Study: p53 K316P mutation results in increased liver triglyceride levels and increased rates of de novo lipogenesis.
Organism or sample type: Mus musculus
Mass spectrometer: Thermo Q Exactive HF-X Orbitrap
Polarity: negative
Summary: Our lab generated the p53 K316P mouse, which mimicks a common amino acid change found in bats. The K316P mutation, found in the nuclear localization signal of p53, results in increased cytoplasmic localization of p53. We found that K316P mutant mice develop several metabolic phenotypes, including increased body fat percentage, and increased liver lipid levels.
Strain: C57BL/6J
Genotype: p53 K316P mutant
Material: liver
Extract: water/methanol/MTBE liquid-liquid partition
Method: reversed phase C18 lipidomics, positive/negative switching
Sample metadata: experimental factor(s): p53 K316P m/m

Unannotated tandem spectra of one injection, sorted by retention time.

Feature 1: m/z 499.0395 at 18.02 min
m/z:
53.0365 97.1259 132.0665 372.4096 453.0327
Abund:
94 99 101 120 999

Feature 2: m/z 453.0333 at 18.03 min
m/z:
79.8824 97.9071 143.0112 149.0813 213.0144 288.0305 361.7730 440.9175 453.0334
Abund:
60 53 215 56 481 73 66 65 999

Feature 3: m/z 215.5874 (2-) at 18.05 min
m/z:
55.2411 57.2497 95.7233 103.9060 115.9494 116.1776 125.8719 157.8632 166.9915 194.9870
Abund:
174 196 177 180 189 178 999 345 228 638

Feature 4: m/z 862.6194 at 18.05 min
m/z:
61.0044 199.7777 213.0135 302.2382 309.2937 758.8581
Abund:
866 488 999 982 528 562

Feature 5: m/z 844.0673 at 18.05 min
m/z:
61.0007 61.0037 95.1236 324.3232 480.5736 552.0590 614.9933 703.5003
Abund:
999 973 810 782 855 855 983 835

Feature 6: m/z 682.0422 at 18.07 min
m/z:
57.0208 107.0871 213.0135 218.9445 251.1926 453.0331 682.0412
Abund:
226 261 484 599 237 999 379

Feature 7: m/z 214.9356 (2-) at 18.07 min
m/z:
52.7201 60.6521 122.8935 125.8721 128.9945 157.8624 166.9917 194.9870 195.0068 218.9485
Abund:
289 336 337 999 427 414 678 901 373 563

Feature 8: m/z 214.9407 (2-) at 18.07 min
m/z:
60.7182 125.8726 128.9948 157.8628 166.9915 186.8977 194.9865 195.0062 217.1436 217.1680
Abund:
257 999 312 309 357 242 782 395 467 400

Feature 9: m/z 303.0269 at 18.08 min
m/z:
70.9957 216.9889 217.1308 217.1565 257.0213 282.9804
Abund:
111 219 236 412 999 177

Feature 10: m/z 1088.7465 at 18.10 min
m/z:
143.1183 155.0817 186.1241 197.1288 256.2031 282.1826 302.2379 508.3504 893.6207 1088.7456
Abund:
217 382 244 541 274 187 254 250 588 999

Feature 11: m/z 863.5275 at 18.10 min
m/z:
71.0486 126.8787 213.0142 488.1148 795.1234
Abund:
401 454 999 478 496

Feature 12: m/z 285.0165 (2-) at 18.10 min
m/z:
50.3151 60.7049 65.0079 89.2176 97.7548 171.5294 217.4242 244.9815 257.0215 264.9875
Abund:
66 144 79 72 67 68 260 90 999 152

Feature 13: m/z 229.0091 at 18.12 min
m/z:
229.0091
Abund:
999

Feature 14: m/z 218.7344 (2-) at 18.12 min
m/z:
59.3768 60.6523 87.1117 87.9454 149.2197 170.9864 178.9917 189.0142 190.9899 198.9817
Abund:
199 271 210 213 204 363 272 194 244 999

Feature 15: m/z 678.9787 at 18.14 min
m/z:
54.0782 61.0020 166.9921 198.1989 383.1299 392.4654 480.9809
Abund:
147 310 999 166 154 152 165

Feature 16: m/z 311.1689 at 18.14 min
m/z:
148.8082 183.0115 290.9864 309.2310 311.1690
Abund:
27 110 102 23 999

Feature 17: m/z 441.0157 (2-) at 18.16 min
m/z:
56.3070 58.6400 60.7109 76.7371 125.0486 128.4727 217.3127 217.3364 223.6253 441.0158
Abund:
47 41 67 46 54 46 90 90 51 999

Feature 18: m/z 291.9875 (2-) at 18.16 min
m/z:
60.6530 61.6995 74.0673 84.6706 218.9280 228.0253 291.9876
Abund:
33 26 22 24 53 984 999

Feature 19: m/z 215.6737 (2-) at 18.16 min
m/z:
55.5386 61.0042 63.0865 63.3387 125.8724 126.8813 150.5081 157.8619 166.9925 194.9867
Abund:
80 170 82 84 999 109 79 334 92 198

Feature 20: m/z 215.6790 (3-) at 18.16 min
m/z:
61.8351 117.3900 125.8722 155.5555 157.8630 166.9916 194.9877 218.9231 242.8257 313.2318
Abund:
86 82 999 97 248 111 138 133 91 95

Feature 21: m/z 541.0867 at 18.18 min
m/z:
60.9185 89.0552 176.1389 195.0233 213.0140 215.0667 215.0937 285.9352 412.9669 497.0956
Abund:
194 84 85 105 859 377 312 89 90 999

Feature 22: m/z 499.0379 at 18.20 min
m/z:
61.0022 215.2595 274.0577 350.8396 388.8708 453.0323
Abund:
171 310 189 157 171 999

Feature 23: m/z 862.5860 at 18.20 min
m/z:
61.0096 61.0125 180.8604 213.0139 302.2378 381.6771 388.6912 458.5267 711.2425
Abund:
567 428 368 594 999 381 379 348 503

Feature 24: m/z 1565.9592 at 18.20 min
m/z:
113.0924 118.0789 888.4061 956.4342 1112.4760 1174.6915
Abund:
858 783 929 939 999 995

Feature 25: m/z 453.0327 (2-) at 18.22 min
m/z:
60.8383 60.8417 63.0454 95.1776 97.7617 143.0106 213.0143 215.5871 453.0329 464.4055
Abund:
96 69 69 65 60 229 451 341 999 86

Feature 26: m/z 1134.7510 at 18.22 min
m/z:
164.8003 198.9861 705.3594 766.4839
Abund:
717 672 999 815

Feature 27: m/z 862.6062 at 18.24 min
m/z:
64.0750 161.8708 213.0136 217.9087 347.0120 438.9751 467.2033 478.4207 527.4732 540.8661
Abund:
307 312 688 999 367 312 333 322 309 324

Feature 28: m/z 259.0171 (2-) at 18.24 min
m/z:
143.0104 163.0170 192.9890 211.0156 213.0138 217.9047 230.9855 239.0134 257.0042 259.0173
Abund:
92 19 22 21 269 30 17 53 19 999

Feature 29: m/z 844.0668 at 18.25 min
m/z:
61.0036 61.0065 174.0466 269.1071
Abund:
999 909 586 619

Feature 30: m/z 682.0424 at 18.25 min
m/z:
61.0023 170.9461 213.0114 237.9095 453.0321 682.0408
Abund:
571 273 387 260 999 475

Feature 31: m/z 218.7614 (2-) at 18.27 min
m/z:
62.7221 70.7865 104.0619 106.8326 139.3620 170.9869 178.9923 198.9817 217.1420 217.1654
Abund:
270 267 261 250 266 375 423 999 414 472

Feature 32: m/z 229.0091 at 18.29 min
m/z:
229.0093
Abund:
999

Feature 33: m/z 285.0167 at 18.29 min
m/z:
127.9465 216.9887 244.9844 257.0215 264.9895
Abund:
75 84 103 999 144

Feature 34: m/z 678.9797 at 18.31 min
m/z:
61.0062 166.9924 277.2614 542.1232
Abund:
274 999 180 187

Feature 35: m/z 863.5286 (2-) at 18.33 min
m/z:
61.0028 89.1537 108.5331 162.5981 213.0145 219.8146 288.8448 289.7033 369.8995 417.2188
Abund:
864 424 426 385 999 427 427 474 420 446

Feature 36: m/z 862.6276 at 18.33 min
m/z:
96.0784 96.8940 135.8570 213.0136 218.8360 389.8867 518.6578 625.7319
Abund:
446 442 523 620 999 431 446 462

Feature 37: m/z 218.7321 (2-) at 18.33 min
m/z:
68.2212 108.5445 145.9833 152.8470 170.9875 176.8400 190.9885 198.9815 198.9997 235.5158
Abund:
215 224 205 229 501 246 304 999 389 296

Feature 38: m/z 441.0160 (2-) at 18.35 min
m/z:
54.1974 61.0032 96.2899 97.2632 100.5427 136.0596 138.9688 356.5683 441.0153 449.8065
Abund:
47 109 44 55 47 47 49 52 999 59

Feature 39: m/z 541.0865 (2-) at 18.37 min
m/z:
57.5023 60.9162 60.9195 74.6088 182.2406 213.0142 215.0575 215.0802 249.9594 497.0974
Abund:
85 105 158 104 107 997 84 760 106 999

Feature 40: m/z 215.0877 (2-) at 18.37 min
m/z:
60.7095 122.8936 125.8722 157.8623 166.9926 186.8975 194.9869 195.0056 209.9332 217.3158
Abund:
298 402 999 431 313 272 765 245 214 403

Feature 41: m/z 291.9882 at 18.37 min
m/z:
56.0297 73.0318 228.0252 291.9874
Abund:
26 23 873 999

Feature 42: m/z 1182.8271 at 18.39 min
m/z:
174.7872 181.9131 246.0484 251.1791 410.3782 662.3201
Abund:
954 896 946 931 896 999

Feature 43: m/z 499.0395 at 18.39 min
m/z:
77.9232 87.1017 212.9385 213.0144 233.9321 367.2695 453.0349
Abund:
192 163 173 270 189 194 999

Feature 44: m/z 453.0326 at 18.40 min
m/z:
77.0783 143.0099 213.0142 257.0231 260.3014 453.0337
Abund:
82 156 546 77 81 999

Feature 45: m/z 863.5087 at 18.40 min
m/z:
108.9664 213.0154 218.9223 249.8293
Abund:
341 416 999 337

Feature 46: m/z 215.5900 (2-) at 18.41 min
m/z:
57.1853 122.8931 125.8723 126.8808 157.8627 166.9927 186.8955 194.9870 218.9047 218.9254
Abund:
150 159 999 229 341 230 148 356 253 281

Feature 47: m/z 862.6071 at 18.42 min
m/z:
60.9990 61.0020 73.9566 93.9277 179.9465 213.0141 241.1769 375.7749 399.6748 702.7538
Abund:
462 503 267 332 343 999 287 292 284 437

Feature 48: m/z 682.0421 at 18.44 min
m/z:
61.0049 143.0097 154.9416 213.0141 302.2375 453.0306 458.2506 682.0452
Abund:
457 253 210 451 403 848 213 999

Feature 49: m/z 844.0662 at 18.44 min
m/z:
61.0013 75.1103 80.9134 318.9056 404.4703 542.8246 639.7311
Abund:
999 369 383 435 432 450 431

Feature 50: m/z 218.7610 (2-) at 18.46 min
m/z:
52.6054 60.6533 62.9897 78.8940 113.4018 170.9867 198.9816
Abund:
261 323 311 273 278 678 999

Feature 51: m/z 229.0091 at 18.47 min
m/z:
229.0091
Abund:
999

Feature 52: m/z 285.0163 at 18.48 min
m/z:
213.1691 216.9895 244.9832 257.0216 264.9900
Abund:
76 129 109 999 173

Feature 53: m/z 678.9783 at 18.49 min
m/z:
61.0020 103.9232 166.9913 404.7572 580.2058 678.9717
Abund:
408 224 999 262 268 234

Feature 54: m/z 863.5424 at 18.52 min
m/z:
60.9997 61.0028 213.0140 435.0165 437.4821
Abund:
712 527 999 420 390

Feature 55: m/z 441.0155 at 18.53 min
m/z:
50.3168 61.0039 73.8435 77.8462 97.2864 123.2856 148.3581 156.7704 160.6863 441.0157
Abund:
39 102 42 44 41 48 48 40 46 999

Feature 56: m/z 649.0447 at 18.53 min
m/z:
218.9109 218.9316 277.3094 364.0350 435.0207 503.4770 649.0450
Abund:
170 164 105 122 262 123 999

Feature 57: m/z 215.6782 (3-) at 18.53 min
m/z:
95.0498 102.8039 125.8719 157.8619 166.9918 194.9863 218.9172 330.4417 420.8600 617.0595
Abund:
111 127 999 464 153 232 293 121 174 148

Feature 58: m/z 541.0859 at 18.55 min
m/z:
50.0453 60.9173 149.8242 213.0140 215.0871 219.1504 265.9194 497.0965
Abund:
109 224 86 718 688 94 100 999

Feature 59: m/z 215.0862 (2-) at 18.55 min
m/z:
120.3518 122.8932 125.8722 157.8619 166.9924 186.8975 194.9872 197.1188 201.6715 218.9332
Abund:
199 415 999 341 354 576 403 215 177 325

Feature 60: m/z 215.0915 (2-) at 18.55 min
m/z:
54.3571 71.0278 73.0839 122.8932 125.8722 157.8621 166.9923 186.8968 194.9867 218.9347
Abund:
181 162 194 484 999 326 398 609 619 348
